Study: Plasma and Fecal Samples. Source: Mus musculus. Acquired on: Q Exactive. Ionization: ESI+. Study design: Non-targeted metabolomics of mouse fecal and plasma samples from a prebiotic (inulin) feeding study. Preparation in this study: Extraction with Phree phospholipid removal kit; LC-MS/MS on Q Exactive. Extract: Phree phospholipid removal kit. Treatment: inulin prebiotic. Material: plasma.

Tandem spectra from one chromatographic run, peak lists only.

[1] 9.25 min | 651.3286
98.9848=35
155.0106=100
173.0212=6
211.0368=39
216.9666=7
229.0475=14
234.9770=27
291.0032=23
309.0131=6
510.4890=5

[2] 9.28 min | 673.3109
176.9926=49
195.0029=15
251.0294=30
256.9590=29
269.0393=16
312.9857=25
330.9958=23
405.0337=13
519.3079=15
673.3084=100

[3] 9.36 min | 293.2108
81.0706=17
95.0498=13
95.0862=18
109.1016=14
125.0964=19
133.1017=12
137.0962=26
151.1122=16
275.2011=43
293.2098=100

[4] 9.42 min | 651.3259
98.9848=38
155.0106=100
173.0211=6
211.0369=41
216.9659=6
229.0475=14
234.9770=26
291.0032=24
309.0137=6
510.4895=10

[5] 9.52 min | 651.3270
98.9847=42
155.0106=100
173.0215=7
211.0366=39
216.9660=6
229.0477=14
234.9769=26
291.0030=23
309.0147=6
510.4883=16

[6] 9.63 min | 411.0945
191.1545=35
192.1581=38
235.1448=6
236.1277=5
236.1486=9
237.1315=7
263.1400=7
264.1419=10
282.1525=10
411.0943=100

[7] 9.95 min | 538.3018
142.0267=26
151.0732=33
152.0810=17
153.0525=9
165.0889=11
266.1491=24
280.1651=27
295.1520=16
309.1675=100
312.1547=9

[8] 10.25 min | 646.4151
187.0755=34
215.0705=65
277.1073=63
289.1437=38
305.1023=100
317.1385=31
351.1086=33
351.1796=30
379.1754=38
453.2485=38

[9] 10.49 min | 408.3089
81.0192=100
94.0269=42
150.0891=17
164.1049=18
178.1205=19
192.1361=16
206.1519=18
221.1753=38
250.1779=98
266.1729=15

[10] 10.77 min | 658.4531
187.0755=53
215.0704=100
219.0653=46
233.0810=67
261.0759=56
263.0915=52
289.1435=96
307.0812=58
317.1385=94
391.2117=79

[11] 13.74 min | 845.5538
95.0861=4
176.9922=12
195.0032=100
251.0298=4
269.0395=7
313.2733=13
507.2699=25
515.2747=16
753.5082=14

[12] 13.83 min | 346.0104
90.9773=100
112.0999=32
172.0294=4
197.8909=4
217.0274=6
236.9072=15
253.8811=14
276.8975=6
281.8752=5
302.0197=21
